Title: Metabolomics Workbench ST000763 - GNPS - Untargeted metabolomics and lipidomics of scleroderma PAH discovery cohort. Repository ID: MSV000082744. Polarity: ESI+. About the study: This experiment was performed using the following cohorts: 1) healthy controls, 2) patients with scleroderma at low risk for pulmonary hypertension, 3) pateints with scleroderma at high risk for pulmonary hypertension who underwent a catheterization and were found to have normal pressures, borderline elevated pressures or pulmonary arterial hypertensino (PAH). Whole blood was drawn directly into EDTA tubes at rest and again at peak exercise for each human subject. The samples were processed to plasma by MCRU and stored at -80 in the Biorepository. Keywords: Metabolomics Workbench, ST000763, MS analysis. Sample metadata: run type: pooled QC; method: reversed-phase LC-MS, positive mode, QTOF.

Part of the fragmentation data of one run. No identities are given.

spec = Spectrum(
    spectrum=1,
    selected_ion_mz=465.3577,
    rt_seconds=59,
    peak_list={465.354: 100, 447.351: 51, 429.338: 41, 401.344: 19, 279.232: 15, 385.294: 14, 411.324: 13, 313.216: 7, 256.300: 6, 430.268: 6, 88.111: 5, 382.203: 5, 149.102: 5, 315.232: 5}
)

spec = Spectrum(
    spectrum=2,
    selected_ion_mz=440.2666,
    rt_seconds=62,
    peak_list={180.982: 100, 423.238: 73, 311.111: 64, 198.990: 63, 423.333: 26, 405.318: 22, 256.303: 20, 71.087: 18, 404.327: 18, 99.010: 16, 113.133: 14, 387.294: 12, 422.339: 11, 339.220: 10}
)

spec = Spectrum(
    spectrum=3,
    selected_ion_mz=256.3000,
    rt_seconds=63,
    peak_list={256.300: 100, 60.084: 9, 57.073: 5, 71.088: 3, 58.068: 2, 85.102: 1}
)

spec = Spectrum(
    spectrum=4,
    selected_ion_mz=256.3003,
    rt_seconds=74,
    peak_list={256.300: 100, 60.084: 9, 57.074: 5, 71.088: 3, 58.069: 2, 85.103: 1}
)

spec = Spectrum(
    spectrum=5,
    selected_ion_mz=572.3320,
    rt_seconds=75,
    peak_list={572.336: 100, 184.073: 44, 256.300: 28, 257.303: 23, 125.001: 1, 537.417: 1, 555.422: 1, 239.167: 1, 86.098: 1, 295.226: 1}
)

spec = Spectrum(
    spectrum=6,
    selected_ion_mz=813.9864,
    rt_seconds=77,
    peak_list={542.323: 100, 566.322: 49, 813.984: 36, 483.243: 25, 544.338: 12, 558.300: 10, 507.247: 8, 256.297: 8, 520.343: 7, 543.322: 6, 104.107: 5, 754.227: 4, 567.323: 4, 521.342: 4}
)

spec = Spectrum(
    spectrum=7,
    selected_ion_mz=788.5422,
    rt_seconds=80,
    peak_list={256.300: 100, 788.542: 28, 542.319: 3, 520.337: 2, 184.072: 1, 518.321: 1}
)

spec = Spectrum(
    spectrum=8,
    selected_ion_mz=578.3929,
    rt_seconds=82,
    peak_list={520.340: 100, 578.392: 16, 184.073: 10, 502.330: 7, 104.108: 2}
)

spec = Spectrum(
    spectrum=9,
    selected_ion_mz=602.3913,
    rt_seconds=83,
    peak_list={544.340: 100, 602.396: 17, 184.074: 9, 526.335: 4, 542.324: 4, 104.107: 3, 479.190: 2, 483.244: 2, 542.307: 1}
)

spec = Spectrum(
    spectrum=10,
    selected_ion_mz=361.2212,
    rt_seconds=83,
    peak_list={185.080: 100, 129.019: 71, 361.223: 58, 259.153: 49, 139.004: 18, 240.987: 17, 111.009: 16, 164.074: 11, 301.210: 9, 301.054: 5, 69.001: 5, 157.010: 4, 301.038: 4, 278.961: 4}
)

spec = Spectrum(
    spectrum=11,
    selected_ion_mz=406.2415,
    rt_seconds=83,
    peak_list={223.064: 100, 207.033: 78, 281.051: 67, 389.113: 55, 297.084: 50, 149.046: 28, 406.242: 16, 267.000: 11, 355.070: 10, 371.101: 9, 265.017: 8, 167.053: 8, 346.019: 8, 330.153: 6}
)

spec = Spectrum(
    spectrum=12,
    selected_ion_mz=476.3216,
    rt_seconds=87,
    peak_list={476.323: 100, 74.098: 49, 459.286: 5, 441.328: 4, 414.402: 3, 364.179: 2, 459.133: 2, 335.172: 1, 88.111: 1, 267.164: 1, 433.247: 1, 393.234: 1, 313.277: 1, 310.197: 1}
)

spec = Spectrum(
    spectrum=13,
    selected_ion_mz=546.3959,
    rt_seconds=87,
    peak_list={184.073: 100, 528.341: 36, 104.108: 16, 529.374: 11, 125.001: 4, 86.097: 3, 544.617: 2, 403.233: 2, 258.111: 2, 291.233: 2, 363.288: 2}
)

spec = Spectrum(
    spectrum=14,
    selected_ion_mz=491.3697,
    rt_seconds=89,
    peak_list={88.114: 100, 89.117: 30, 88.077: 3, 431.168: 2, 489.792: 2, 473.364: 2}
)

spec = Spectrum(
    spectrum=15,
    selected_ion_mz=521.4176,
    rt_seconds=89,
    peak_list={521.419: 100, 184.073: 84, 503.333: 38, 503.410: 31, 185.077: 20, 462.258: 20, 104.109: 16, 485.400: 9, 467.390: 8, 391.358: 8, 125.001: 4, 457.406: 4, 105.111: 4, 461.256: 4}
)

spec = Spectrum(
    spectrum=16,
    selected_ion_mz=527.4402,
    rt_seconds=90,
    peak_list={527.441: 100, 59.064: 19, 510.317: 12, 184.073: 8, 510.387: 5, 104.109: 5, 519.326: 5, 518.315: 4, 125.107: 4, 425.220: 3, 468.270: 3, 484.256: 3, 240.103: 3, 256.303: 3}
)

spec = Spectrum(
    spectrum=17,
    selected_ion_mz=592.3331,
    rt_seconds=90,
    peak_list={592.337: 100, 533.264: 25, 557.452: 14, 184.076: 4, 539.441: 3, 534.298: 3, 547.273: 3, 496.342: 3, 575.425: 3, 518.319: 3, 574.451: 2, 104.109: 2, 279.236: 2, 409.275: 2}
)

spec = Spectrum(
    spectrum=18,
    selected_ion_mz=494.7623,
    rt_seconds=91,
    peak_list={256.300: 100, 184.074: 95, 476.396: 87, 478.322: 50, 441.345: 48, 459.362: 37, 431.194: 35, 185.083: 31, 88.111: 16, 414.319: 12}
)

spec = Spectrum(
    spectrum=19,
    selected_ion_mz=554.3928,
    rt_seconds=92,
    peak_list={496.340: 100, 184.074: 14, 554.394: 14, 478.329: 8, 104.108: 3}
)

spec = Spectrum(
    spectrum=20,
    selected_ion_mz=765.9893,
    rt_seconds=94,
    peak_list={518.320: 100, 765.986: 25, 459.247: 21, 519.322: 3, 104.109: 2}
)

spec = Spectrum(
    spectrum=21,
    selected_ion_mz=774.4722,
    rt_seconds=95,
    peak_list={518.322: 100, 534.292: 93, 774.474: 70, 519.322: 55, 496.338: 54, 535.299: 52, 520.331: 33, 459.244: 28, 475.224: 17, 104.108: 14, 611.166: 13, 460.252: 12, 184.076: 10, 716.456: 8}
)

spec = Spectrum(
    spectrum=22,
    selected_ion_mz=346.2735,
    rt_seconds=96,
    peak_list={346.275: 100, 329.007: 57, 98.985: 22, 252.996: 16, 174.992: 13, 302.034: 11, 251.001: 9, 329.085: 9, 176.986: 8, 311.280: 6, 287.166: 5, 135.116: 4, 240.031: 4, 329.251: 3}
)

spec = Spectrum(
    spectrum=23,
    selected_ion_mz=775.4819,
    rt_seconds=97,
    peak_list={616.176: 100, 775.488: 15, 519.328: 7, 496.343: 7, 535.298: 6, 520.336: 5, 536.300: 4, 518.317: 4, 497.335: 4, 459.240: 4, 715.272: 3, 715.298: 3, 184.076: 3, 528.326: 2}
)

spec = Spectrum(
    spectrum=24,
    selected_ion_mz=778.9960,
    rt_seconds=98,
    peak_list={518.321: 100, 544.337: 47, 778.994: 37, 459.247: 24, 485.261: 9, 519.323: 5, 545.351: 4, 496.334: 4, 104.108: 3, 421.225: 2, 617.196: 2, 719.290: 1, 519.358: 1, 485.298: 1}
)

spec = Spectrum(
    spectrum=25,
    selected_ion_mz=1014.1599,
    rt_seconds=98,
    peak_list={518.321: 100, 1014.150: 61, 519.324: 30, 459.249: 27, 460.254: 4, 510.351: 3, 104.109: 3, 534.292: 3, 496.342: 2, 313.272: 2, 599.440: 1}
)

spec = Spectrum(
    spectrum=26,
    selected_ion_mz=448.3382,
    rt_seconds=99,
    peak_list={448.343: 100, 389.265: 59, 403.234: 16, 329.160: 10, 430.341: 6, 259.149: 5, 413.108: 4, 412.330: 4, 413.288: 4, 431.252: 4, 267.002: 3, 217.033: 3, 413.302: 3, 365.224: 3}
)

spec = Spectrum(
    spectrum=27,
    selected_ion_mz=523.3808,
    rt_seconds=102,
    peak_list={184.074: 100, 505.349: 56, 185.077: 30, 104.108: 20, 125.000: 6, 340.293: 6, 105.111: 5, 521.694: 4, 86.098: 3, 446.275: 3, 258.110: 2, 166.063: 2}
)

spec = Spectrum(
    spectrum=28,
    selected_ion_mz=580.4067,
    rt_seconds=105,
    peak_list={522.356: 100, 580.409: 17, 184.074: 11, 504.345: 7, 104.108: 2}
)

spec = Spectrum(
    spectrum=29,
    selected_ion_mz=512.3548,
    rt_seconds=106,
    peak_list={512.361: 100, 495.398: 31, 184.074: 21, 477.395: 14, 185.076: 12, 186.078: 8, 327.205: 8, 459.381: 7, 441.372: 6, 494.351: 3, 431.393: 3, 133.086: 2, 361.313: 2, 125.002: 1}
)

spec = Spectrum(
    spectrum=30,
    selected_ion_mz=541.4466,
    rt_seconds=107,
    peak_list={523.434: 100, 541.449: 72, 505.422: 43, 504.343: 35, 281.247: 35, 104.108: 29, 506.426: 24, 317.269: 19, 524.435: 18, 457.203: 16, 511.796: 16, 488.417: 15, 184.074: 11, 470.409: 11}
)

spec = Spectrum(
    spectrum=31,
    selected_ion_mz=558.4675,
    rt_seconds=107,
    peak_list={281.248: 100, 317.269: 63, 558.469: 43, 541.445: 43, 523.434: 35, 299.259: 23, 263.238: 17, 207.175: 12, 505.425: 11, 189.164: 10, 245.227: 10, 225.185: 8, 417.303: 5, 487.411: 3}
)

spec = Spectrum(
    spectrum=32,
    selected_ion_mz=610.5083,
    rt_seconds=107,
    peak_list={575.467: 100, 593.477: 69, 557.457: 51, 610.504: 38, 523.359: 32, 279.232: 11, 435.347: 10, 539.446: 8, 389.343: 8, 403.358: 8, 522.355: 8, 184.073: 6, 521.436: 5, 401.345: 4}
)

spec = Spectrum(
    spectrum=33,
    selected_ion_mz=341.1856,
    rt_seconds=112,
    peak_list={341.186: 100, 152.063: 7, 229.033: 6, 167.089: 5, 323.255: 4, 91.053: 3, 323.184: 3, 305.248: 3, 281.217: 3, 227.096: 3, 197.098: 3, 323.218: 2, 165.063: 2, 161.130: 2}
)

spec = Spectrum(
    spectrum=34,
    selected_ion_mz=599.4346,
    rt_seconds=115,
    peak_list={319.195: 100, 599.435: 93, 512.364: 9, 59.063: 5, 511.357: 4, 510.360: 2, 184.074: 1, 539.357: 1, 318.187: 1}
)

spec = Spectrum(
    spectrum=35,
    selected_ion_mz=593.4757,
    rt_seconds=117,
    peak_list={593.477: 100, 575.469: 49, 558.460: 37, 557.452: 32, 533.340: 17, 510.355: 17, 576.467: 13, 184.073: 10, 279.230: 10, 492.370: 9, 403.362: 8, 477.301: 8, 506.359: 7, 540.439: 6}
)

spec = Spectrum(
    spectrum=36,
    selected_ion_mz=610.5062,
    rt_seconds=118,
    peak_list={575.464: 100, 593.476: 67, 511.357: 48, 557.455: 45, 610.500: 43, 510.354: 26, 548.299: 20, 279.231: 19, 539.448: 10, 435.342: 9, 403.357: 6, 389.336: 6, 184.075: 5, 521.432: 5}
)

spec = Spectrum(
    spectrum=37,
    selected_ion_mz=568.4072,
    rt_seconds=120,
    peak_list={510.356: 100, 568.409: 16, 184.074: 12, 492.345: 7, 104.108: 2}
)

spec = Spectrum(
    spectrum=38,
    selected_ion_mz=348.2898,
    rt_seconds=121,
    peak_list={348.290: 100, 331.003: 42, 98.984: 18, 252.997: 10, 331.280: 9, 113.060: 9, 307.197: 9, 313.241: 8, 176.990: 6, 254.985: 6, 303.236: 6, 331.254: 5, 174.992: 4, 88.114: 4}
)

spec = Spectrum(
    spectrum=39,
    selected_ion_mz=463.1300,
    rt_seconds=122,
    peak_list={281.050: 100, 223.064: 64, 207.032: 41, 297.083: 41, 355.069: 40, 371.102: 39, 463.130: 26, 266.999: 17, 445.119: 12, 149.045: 10, 341.017: 9, 265.020: 8, 429.090: 6, 342.009: 5}
)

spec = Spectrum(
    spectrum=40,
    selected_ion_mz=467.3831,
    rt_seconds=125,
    peak_list={467.385: 100, 432.355: 28, 404.359: 25, 414.346: 23, 450.367: 22, 59.064: 20, 280.236: 5, 449.363: 4, 396.334: 4, 390.345: 3, 279.230: 3, 431.350: 3, 386.348: 2, 403.357: 2}
)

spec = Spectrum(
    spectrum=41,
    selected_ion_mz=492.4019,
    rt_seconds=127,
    peak_list={475.380: 100, 251.202: 66, 475.299: 57, 363.173: 52, 419.234: 33, 439.359: 27, 457.368: 24, 307.110: 17, 223.171: 13, 251.047: 12, 281.052: 12, 433.273: 10, 161.096: 7, 102.129: 6}
)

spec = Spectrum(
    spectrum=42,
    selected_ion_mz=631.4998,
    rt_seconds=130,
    peak_list={546.352: 100, 573.419: 60, 532.278: 35, 487.283: 33, 353.203: 11, 101.109: 11, 614.503: 10, 571.340: 8, 341.301: 8, 119.086: 8, 100.114: 7, 511.301: 7, 59.063: 7, 629.413: 7}
)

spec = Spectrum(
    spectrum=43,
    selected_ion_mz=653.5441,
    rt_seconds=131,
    peak_list={653.544: 100, 552.434: 18, 59.063: 10, 295.194: 8, 593.394: 5, 296.198: 5, 184.074: 4, 551.431: 4, 612.472: 3, 397.279: 1, 651.457: 1, 186.079: 1, 185.074: 1, 533.356: 1}
)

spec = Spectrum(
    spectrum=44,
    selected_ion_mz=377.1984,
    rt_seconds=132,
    peak_list={377.199: 100, 295.197: 33, 256.964: 14, 317.188: 11, 336.224: 4, 196.912: 2, 149.024: 1, 120.982: 1, 251.041: 1, 359.304: 1, 59.063: 1, 304.898: 1}
)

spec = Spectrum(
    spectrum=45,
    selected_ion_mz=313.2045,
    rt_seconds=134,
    peak_list={295.195: 100, 149.023: 85, 91.055: 68, 205.084: 23, 296.198: 7, 313.201: 5, 212.140: 5, 254.146: 3, 239.070: 3, 296.156: 3, 277.210: 3, 253.213: 3, 65.041: 2, 127.086: 2}
)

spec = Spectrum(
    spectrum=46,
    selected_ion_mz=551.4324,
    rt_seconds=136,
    peak_list={551.438: 100, 295.194: 64, 184.072: 10, 533.450: 9, 59.064: 5, 487.278: 4, 491.271: 3, 313.207: 3, 185.078: 3, 491.329: 2, 546.358: 2, 533.388: 2, 515.459: 2, 506.358: 2}
)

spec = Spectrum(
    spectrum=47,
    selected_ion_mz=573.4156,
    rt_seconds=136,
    peak_list={573.424: 100, 453.187: 22, 555.435: 10, 513.326: 6, 317.188: 3, 537.433: 3, 411.176: 3, 279.229: 2, 571.604: 2, 514.277: 1, 469.306: 1, 513.408: 1, 445.286: 1, 555.333: 1}
)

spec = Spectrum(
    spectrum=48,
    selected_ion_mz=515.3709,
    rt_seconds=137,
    peak_list={515.372: 100, 265.177: 19, 247.169: 12, 273.180: 10, 291.193: 7, 497.304: 3, 498.422: 3, 480.403: 3, 462.408: 3, 452.428: 2, 273.199: 2, 444.382: 1, 498.398: 1, 411.186: 1}
)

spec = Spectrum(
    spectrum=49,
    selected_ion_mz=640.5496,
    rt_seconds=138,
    peak_list={640.549: 100, 577.483: 17, 559.476: 10, 279.231: 5, 595.484: 5, 435.343: 3, 315.253: 3, 525.372: 2, 297.246: 2, 605.480: 2, 524.371: 2, 580.289: 2, 391.368: 1, 405.365: 1}
)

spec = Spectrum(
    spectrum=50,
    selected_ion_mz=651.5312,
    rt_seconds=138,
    peak_list={184.073: 100, 651.528: 61, 185.077: 18, 59.063: 5, 125.000: 4, 524.373: 3}
)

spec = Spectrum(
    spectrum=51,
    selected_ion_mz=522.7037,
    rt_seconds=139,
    peak_list={184.072: 100, 504.399: 38, 505.405: 33, 341.306: 28, 487.411: 25, 469.391: 16, 132.139: 9, 504.344: 8, 504.430: 8, 88.115: 7, 284.336: 6, 279.228: 6}
)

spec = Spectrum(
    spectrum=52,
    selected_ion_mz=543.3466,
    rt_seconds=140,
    peak_list={543.344: 100, 506.363: 12, 513.808: 6, 104.107: 6, 341.305: 3, 506.290: 3, 240.099: 3, 459.219: 2, 373.198: 1, 447.216: 1, 316.949: 1, 184.075: 1, 260.926: 1, 162.949: 1}
)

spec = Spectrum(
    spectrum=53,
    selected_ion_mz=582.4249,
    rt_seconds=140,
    peak_list={524.371: 100, 582.425: 12, 184.073: 12, 506.360: 8, 104.107: 3}
)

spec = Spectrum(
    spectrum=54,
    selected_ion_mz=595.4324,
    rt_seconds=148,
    peak_list={595.435: 100, 577.481: 31, 559.478: 14, 560.475: 10, 316.200: 5, 578.485: 5, 435.345: 5, 391.359: 4, 279.233: 4, 405.374: 3, 541.454: 2, 297.242: 1, 542.461: 1, 417.337: 1}
)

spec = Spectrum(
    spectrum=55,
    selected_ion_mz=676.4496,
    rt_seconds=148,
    peak_list={676.455: 100, 616.177: 41, 184.073: 19, 640.458: 2, 557.158: 2, 618.474: 1, 616.445: 1}
)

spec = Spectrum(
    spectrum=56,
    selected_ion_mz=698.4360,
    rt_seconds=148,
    peak_list={698.434: 100, 639.359: 30, 515.367: 22, 638.157: 9, 594.171: 2, 638.411: 2, 521.142: 2, 638.315: 2, 184.073: 1, 640.417: 1, 581.227: 1}
)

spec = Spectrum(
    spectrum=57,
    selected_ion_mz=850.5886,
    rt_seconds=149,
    peak_list={850.579: 100, 791.448: 33, 546.348: 27, 667.449: 10, 465.241: 9, 487.296: 7, 184.065: 5, 568.334: 5, 765.404: 4, 546.387: 3, 487.274: 3, 832.574: 3, 667.473: 2, 515.370: 1}
)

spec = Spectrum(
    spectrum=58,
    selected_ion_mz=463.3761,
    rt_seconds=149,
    peak_list={463.374: 100, 403.213: 48, 427.355: 19, 445.368: 6, 165.090: 5, 428.310: 4, 446.299: 2, 404.207: 2, 380.193: 1, 321.232: 1, 446.112: 1, 205.117: 1, 245.158: 1, 428.347: 1}
)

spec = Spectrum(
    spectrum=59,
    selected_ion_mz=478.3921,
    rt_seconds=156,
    peak_list={478.388: 100, 88.113: 82, 418.186: 10, 443.347: 6, 460.386: 5, 461.356: 5, 425.353: 3, 397.336: 2, 442.382: 2, 84.083: 2, 88.074: 2, 433.326: 2, 395.193: 2, 432.407: 1}
)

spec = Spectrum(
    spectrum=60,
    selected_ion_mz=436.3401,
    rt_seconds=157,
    peak_list={436.341: 100, 149.024: 65, 391.282: 46, 353.224: 12, 167.034: 12, 401.338: 10, 279.156: 8, 71.090: 5, 239.138: 4, 419.319: 4, 315.931: 3, 419.337: 3, 418.341: 3, 127.088: 2}
)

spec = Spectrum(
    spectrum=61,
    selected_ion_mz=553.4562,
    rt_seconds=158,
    peak_list={59.064: 100, 474.176: 85, 342.016: 72, 535.468: 68, 517.462: 67, 454.390: 63, 535.446: 45, 493.185: 43, 518.429: 22, 454.324: 21}
)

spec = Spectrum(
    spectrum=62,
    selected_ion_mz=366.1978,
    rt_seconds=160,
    peak_list={279.094: 100, 366.201: 59, 88.114: 53, 223.108: 31, 283.173: 22, 201.041: 12, 349.289: 10, 181.062: 10, 279.184: 8, 223.077: 8, 84.084: 8, 282.191: 8, 279.119: 8, 349.307: 7}
)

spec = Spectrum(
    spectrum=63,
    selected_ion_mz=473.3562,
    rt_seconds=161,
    peak_list={473.360: 100, 413.250: 11, 413.294: 11, 324.335: 9, 59.064: 6, 293.246: 4, 413.344: 2, 413.264: 2, 349.245: 1, 74.101: 1, 391.214: 1, 88.114: 1, 310.213: 1}
)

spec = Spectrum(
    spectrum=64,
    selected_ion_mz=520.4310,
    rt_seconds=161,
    peak_list={503.414: 100, 239.162: 58, 240.164: 29, 251.202: 19, 467.388: 19, 184.074: 17, 485.387: 17, 502.332: 16, 223.167: 15, 279.231: 11, 393.312: 7, 503.311: 7, 175.149: 6, 405.295: 6}
)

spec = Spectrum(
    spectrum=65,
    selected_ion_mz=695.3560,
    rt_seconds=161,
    peak_list={695.360: 100, 635.460: 71, 580.536: 68, 100.115: 11, 59.063: 8, 355.221: 8, 635.324: 8, 635.408: 8, 635.379: 6, 413.267: 5, 578.482: 4, 678.515: 3, 580.574: 3, 211.094: 3}
)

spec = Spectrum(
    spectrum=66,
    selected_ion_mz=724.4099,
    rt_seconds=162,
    peak_list={724.418: 100, 665.371: 22, 661.429: 18, 88.115: 10, 662.455: 8, 541.389: 7, 666.442: 4, 664.161: 3, 662.166: 3, 184.068: 1}
)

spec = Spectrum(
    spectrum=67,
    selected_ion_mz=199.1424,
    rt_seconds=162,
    peak_list={199.142: 100, 157.978: 56, 157.098: 29, 98.976: 22, 157.135: 20, 98.962: 18, 181.160: 16, 55.057: 15, 157.083: 14, 158.004: 13, 59.053: 12, 74.098: 10, 181.020: 9, 70.073: 9}
)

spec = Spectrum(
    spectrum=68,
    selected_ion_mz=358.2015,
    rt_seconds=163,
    peak_list={341.093: 100, 358.207: 16, 256.967: 10, 229.042: 6, 149.026: 6, 298.274: 5, 87.047: 5, 247.049: 5, 152.062: 5, 341.299: 4, 313.139: 4, 228.087: 3, 88.113: 3, 91.056: 3}
)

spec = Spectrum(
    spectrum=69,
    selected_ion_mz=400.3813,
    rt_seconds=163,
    peak_list={400.378: 100, 88.114: 79, 311.293: 68, 333.272: 13, 383.285: 10, 365.313: 9, 365.347: 9, 351.285: 9, 199.070: 9, 271.154: 7, 383.317: 5, 74.096: 4, 267.238: 3, 100.115: 2}
)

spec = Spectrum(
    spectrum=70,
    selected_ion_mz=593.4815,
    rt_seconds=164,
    peak_list={576.470: 100, 558.458: 87, 593.482: 85, 540.455: 14, 575.472: 10, 462.362: 7, 404.354: 6, 476.381: 6, 522.439: 6, 557.449: 5, 390.344: 5, 533.348: 5, 404.371: 4, 389.331: 4}
)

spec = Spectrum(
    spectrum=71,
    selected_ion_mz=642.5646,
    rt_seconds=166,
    peak_list={642.563: 100, 281.247: 21, 317.271: 11, 263.240: 6, 299.258: 5, 579.497: 4, 625.486: 4, 245.229: 3, 326.310: 2, 561.494: 2, 362.232: 2, 560.362: 2, 361.243: 1, 133.085: 1}
)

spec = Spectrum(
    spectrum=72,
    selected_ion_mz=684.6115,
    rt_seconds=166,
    peak_list={684.608: 100, 88.113: 23, 667.521: 3, 88.078: 3, 621.431: 2, 624.370: 2, 569.408: 2, 564.354: 1, 564.329: 1, 501.386: 1, 625.400: 1, 616.190: 1, 341.028: 1, 599.440: 1}
)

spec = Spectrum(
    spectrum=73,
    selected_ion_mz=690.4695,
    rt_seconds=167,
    peak_list={690.466: 100, 184.073: 16, 630.408: 4, 672.438: 2, 654.393: 1, 591.452: 1, 575.503: 1, 185.072: 1, 100.111: 1, 527.254: 1, 507.391: 1, 631.354: 1, 507.355: 1, 630.334: 1}
)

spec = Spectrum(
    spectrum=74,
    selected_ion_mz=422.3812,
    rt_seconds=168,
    peak_list={319.285: 100, 422.386: 90, 405.361: 33, 405.341: 23, 151.092: 18, 88.112: 15, 89.061: 12, 387.317: 12, 321.199: 11, 323.197: 10, 339.205: 9, 127.109: 8, 323.178: 8, 195.122: 8}
)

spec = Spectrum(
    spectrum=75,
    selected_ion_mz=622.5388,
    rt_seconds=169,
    peak_list={184.073: 100, 559.469: 12, 100.112: 9, 577.470: 7, 279.235: 4, 341.256: 4, 605.472: 4, 562.397: 3, 340.256: 3, 481.352: 3}
)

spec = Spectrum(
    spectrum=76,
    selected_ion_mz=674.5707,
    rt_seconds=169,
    peak_list={674.571: 100, 184.074: 16, 100.113: 14, 614.408: 7, 614.177: 5, 616.164: 3, 613.411: 3, 557.452: 2, 657.430: 2, 489.232: 2, 575.477: 2, 403.355: 1, 638.444: 1, 279.237: 1}
)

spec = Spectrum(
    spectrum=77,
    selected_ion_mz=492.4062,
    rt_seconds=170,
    peak_list={475.298: 100, 363.173: 68, 102.129: 53, 419.234: 45, 307.107: 23, 251.048: 16, 433.270: 10, 475.379: 8, 439.362: 7, 163.016: 6, 100.112: 6, 101.117: 5, 175.113: 5, 86.099: 5}
)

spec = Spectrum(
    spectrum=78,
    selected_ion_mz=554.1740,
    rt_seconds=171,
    peak_list={371.102: 100, 355.071: 78, 223.064: 31, 554.176: 29, 281.052: 25, 266.999: 22, 537.150: 12, 207.032: 11, 519.139: 7, 297.083: 7, 341.019: 4, 445.122: 4, 429.088: 3, 73.048: 2}
)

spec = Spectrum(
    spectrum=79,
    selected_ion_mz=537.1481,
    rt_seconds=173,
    peak_list={371.101: 100, 355.069: 86, 266.995: 34, 281.048: 28, 223.064: 14, 537.151: 10, 297.079: 10, 207.030: 9, 341.008: 7, 104.108: 6, 73.048: 5, 520.141: 4, 501.402: 4, 476.934: 3}
)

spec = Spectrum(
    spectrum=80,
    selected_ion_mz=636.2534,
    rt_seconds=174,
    peak_list={636.254: 100, 100.113: 25, 525.018: 10, 541.049: 4, 463.004: 4, 184.074: 3, 601.080: 2, 355.224: 2, 541.032: 2, 384.965: 1, 356.227: 1, 83.084: 1, 59.062: 1, 88.114: 1}
)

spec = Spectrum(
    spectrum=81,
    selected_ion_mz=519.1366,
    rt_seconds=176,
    peak_list={281.049: 100, 519.138: 85, 503.122: 28, 503.100: 25, 147.067: 23, 415.030: 14, 326.960: 12, 221.086: 11, 265.018: 11, 341.016: 11, 239.161: 11, 375.374: 10, 436.217: 8, 414.857: 8}
)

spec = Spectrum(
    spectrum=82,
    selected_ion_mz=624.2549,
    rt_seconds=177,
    peak_list={624.248: 100, 88.113: 79, 88.077: 10, 561.486: 10, 589.433: 6, 100.111: 6, 564.338: 4, 561.474: 4, 431.376: 4, 564.394: 4, 607.421: 3, 571.460: 3, 606.535: 3, 357.057: 2}
)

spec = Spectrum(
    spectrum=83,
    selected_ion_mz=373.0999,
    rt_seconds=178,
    peak_list={357.066: 100, 268.995: 82, 373.100: 59, 268.000: 22, 73.049: 15, 356.113: 15, 283.045: 12, 271.941: 11, 270.981: 8, 357.097: 7, 252.957: 7, 267.009: 5, 252.978: 5, 75.044: 4}
)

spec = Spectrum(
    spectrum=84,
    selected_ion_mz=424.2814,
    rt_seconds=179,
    peak_list={424.285: 100, 237.148: 31, 239.148: 29, 266.150: 10, 407.328: 10, 325.280: 9, 133.086: 8, 422.261: 7, 407.350: 5, 88.114: 5, 96.991: 5, 100.111: 4, 89.062: 3, 102.126: 3}
)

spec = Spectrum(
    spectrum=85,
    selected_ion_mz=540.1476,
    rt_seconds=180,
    peak_list={505.426: 100, 523.432: 80, 487.419: 55, 251.201: 38, 400.984: 28, 469.409: 26, 505.086: 24, 374.097: 24, 325.308: 23, 415.032: 22, 523.095: 20, 357.068: 19, 489.056: 15, 219.174: 14}
)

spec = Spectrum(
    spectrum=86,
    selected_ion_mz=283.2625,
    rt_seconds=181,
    peak_list={114.963: 100, 196.147: 52, 102.969: 50, 171.023: 42, 223.102: 40, 265.255: 34, 222.125: 33, 283.266: 30, 162.988: 26, 83.089: 24, 163.024: 23, 250.989: 19, 247.240: 19, 224.109: 18}
)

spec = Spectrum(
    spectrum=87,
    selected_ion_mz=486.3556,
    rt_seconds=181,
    peak_list={486.360: 100, 100.113: 70, 101.112: 36, 88.114: 33, 399.257: 5, 101.075: 5, 423.367: 5, 451.367: 5, 433.409: 4, 59.064: 3, 83.088: 3, 84.085: 3, 469.382: 3, 442.220: 3}
)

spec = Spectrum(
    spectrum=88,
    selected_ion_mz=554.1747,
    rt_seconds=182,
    peak_list={371.102: 100, 355.070: 68, 554.178: 30, 223.063: 23, 281.051: 20, 266.999: 19, 537.147: 11, 207.031: 9, 519.138: 6, 297.081: 6, 445.120: 4, 341.019: 3, 429.090: 2, 73.048: 2}
)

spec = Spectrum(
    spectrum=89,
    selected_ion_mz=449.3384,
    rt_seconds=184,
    peak_list={449.340: 100, 367.282: 64, 59.063: 35, 389.259: 13, 414.342: 6, 315.222: 4, 431.373: 4, 104.991: 4, 366.226: 3, 372.103: 2, 305.235: 2, 350.346: 2, 366.121: 1, 356.072: 1}
)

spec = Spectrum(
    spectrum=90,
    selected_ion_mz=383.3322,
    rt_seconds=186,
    peak_list={323.226: 100, 383.331: 93, 309.209: 8, 324.229: 5, 325.286: 3, 81.073: 3, 208.165: 2, 157.100: 2, 100.115: 2, 59.064: 2, 366.218: 2, 341.222: 2, 322.990: 2, 88.115: 1}
)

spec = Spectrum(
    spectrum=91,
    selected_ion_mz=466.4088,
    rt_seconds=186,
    peak_list={466.402: 100, 449.381: 66, 406.234: 46, 431.354: 23, 431.261: 21, 239.154: 8, 413.324: 6, 405.243: 6, 449.283: 5, 279.224: 5, 342.999: 5, 324.229: 5, 323.223: 5, 59.066: 4}
)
